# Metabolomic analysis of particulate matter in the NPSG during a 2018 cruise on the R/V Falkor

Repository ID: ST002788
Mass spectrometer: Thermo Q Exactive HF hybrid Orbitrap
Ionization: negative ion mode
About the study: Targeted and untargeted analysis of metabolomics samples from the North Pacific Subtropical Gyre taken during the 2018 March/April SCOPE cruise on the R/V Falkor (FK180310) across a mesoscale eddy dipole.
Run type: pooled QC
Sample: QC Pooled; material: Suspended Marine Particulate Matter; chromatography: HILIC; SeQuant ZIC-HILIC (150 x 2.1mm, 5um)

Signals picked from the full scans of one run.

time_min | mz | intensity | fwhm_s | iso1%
0.99 | 562.874 | 1.1e5 | 9 | -
1.01 | 347.886 | 2.9e5 | 5 | -
1.01 | 278.133 | 1.3e5 | 38 | -
1.02 | 257.140 | 1.8e5 | 56 | -
1.02 | 319.140 | 1.5e5 | 39 | -
1.02 | 169.086 | 1.3e5 | 12 | -
1.02 | 181.958 | 1.2e5 | 18 | -
1.04 | 312.902 | 3.0e5 | 19 | -
1.04 | 182.955 | 1.7e5 | 28 | -
1.04 | 352.895 | 1.6e5 | 29 | -
1.04 | 229.935 | 1.3e5 | 13 | -
1.04 | 286.923 | 1.2e5 | 9 | -
1.05 | 378.874 | 1.3e5 | 16 | -
1.05 | 127.075 | 1.2e5 | 13 | -
1.05 | 349.188 | 1.1e5 | 8 | -
1.05 | 99.019 | 9.1e4 | 5 | -
1.07 | 250.921 | 1.9e5 | 24 | -
1.07 | 143.034 | 9.6e4 | 8 | -
1.07 | 137.940 | 9.6e4 | 5 | -
1.07 | 299.114 | 9.3e4 | 7 | -
1.07 | 141.965 | 8.8e4 | 9 | -
1.08 | 83.049 | 1.7e5 | 90 | -
1.08 | 293.125 | 1.2e5 | 7 | -
1.08 | 153.091 | 1.2e5 | 10 | -
1.10 | 103.039 | 1.5e5 | 61 | -
1.11 | 312.914 | 1.2e5 | 28 | -
1.13 | 60.979 | 2.0e5 | 19 | -
1.13 | 389.182 | 1.9e5 | 27 | -
1.13 | 418.867 | 1.5e5 | 49 | -
1.13 | 393.214 | 1.2e5 | 6 | -
1.13 | 363.167 | 1.2e5 | 24 | -
1.14 | 85.998 | 1.6e5 | 6 | -
1.14 | 301.166 | 1.2e5 | 17 | -
1.16 | 114.935 | 6.3e5 | 4 | -
1.16 | 612.797 | 2.1e5 | 39 | -
1.16 | 409.867 | 1.7e5 | 17 | -
1.16 | 331.140 | 1.4e5 | 12 | -
1.16 | 167.071 | 9.8e4 | 7 | -
1.16 | 154.947 | 9.4e4 | 6 | -
1.17 | 169.086 | 1.2e5 | 28 | -
1.17 | 125.060 | 1.1e5 | 14 | -
1.17 | 215.165 | 8.7e4 | 10 | -
1.19 | 142.962 | 1.6e5 | 19 | -
1.19 | 378.874 | 1.3e5 | 5 | -
1.19 | 61.010 | 1.2e5 | 6 | -
1.19 | 125.899 | 1.0e5 | 17 | -
1.19 | 359.172 | 9.5e4 | 8 | -
1.20 | 89.023 | 1.6e5 | 59 | -
1.20 | 165.019 | 1.4e5 | 18 | -
1.22 | 68.013 | 6.2e5 | 5 | -
1.22 | 82.040 | 5.3e5 | 5 | -
1.22 | 123.055 | 4.3e5 | 4 | -
1.22 | 92.024 | 4.2e5 | 10 | -
1.22 | 116.933 | 4.0e5 | 120 | -
1.22 | 121.051 | 3.9e5 | 6 | -
1.22 | 120.056 | 3.9e5 | 5 | -
1.22 | 124.051 | 3.6e5 | 3 | -
1.22 | 131.035 | 3.6e5 | 5 | -
1.22 | 148.051 | 3.6e5 | 5 | -
1.22 | 134.035 | 3.5e5 | 5 | -
1.22 | 81.045 | 3.5e5 | 9 | -
1.22 | 105.045 | 3.4e5 | 7 | -
1.22 | 143.107 | 3.4e5 | 86 | -
1.22 | 136.051 | 3.2e5 | 5 | -
1.22 | 111.055 | 2.9e5 | 11 | -
1.22 | 122.035 | 2.8e5 | 9 | -
1.22 | 133.051 | 2.5e5 | 10 | -
1.22 | 95.024 | 2.2e5 | 3 | -
1.22 | 96.008 | 1.9e5 | 3 | -
1.22 | 149.046 | 1.2e5 | 7 | -
1.22 | 231.124 | 1.2e5 | 5 | -
1.22 | 261.098 | 1.1e5 | 5 | -
1.24 | 118.040 | 3.7e5 | 6 | -
1.24 | 61.027 | 2.7e5 | 16 | -
1.24 | 285.135 | 1.4e5 | 48 | -
1.24 | 319.141 | 1.3e5 | 5 | -
1.24 | 71.013 | 1.2e5 | 9 | -
1.24 | 191.093 | 1.1e5 | 24 | -
1.24 | 239.140 | 9.6e4 | 8 | -
1.24 | 301.129 | 7.9e4 | 9 | -
1.25 | 272.922 | 1.8e5 | 38 | -
1.25 | 389.871 | 1.3e5 | 24 | -
1.25 | 127.075 | 1.2e5 | 13 | -
1.25 | 235.082 | 1.0e5 | 20 | -
1.27 | 84.008 | 2.4e5 | 33 | -
1.27 | 117.055 | 1.6e5 | 50 | -
1.27 | 61.009 | 1.5e5 | 5 | -
1.28 | 96.969 | 1.2e5 | 12 | -
1.30 | 186.078 | 2.5e5 | 11 | -
1.30 | 96.056 | 2.0e5 | 9 | -
1.30 | 222.915 | 1.4e5 | 45 | -
1.30 | 229.145 | 1.4e5 | 7 | -
1.33 | 171.067 | 3.3e5 | 5 | -
1.33 | 303.903 | 1.8e5 | 14 | -
1.33 | 373.187 | 1.2e5 | 9 | -
1.33 | 225.113 | 1.1e5 | 12 | -
1.34 | 227.465 | 2.2e5 | 28 | -
1.34 | 356.885 | 2.0e5 | 44 | -
1.34 | 137.035 | 1.2e5 | 10 | -
1.36 | 61.009 | 2.1e5 | 16 | -
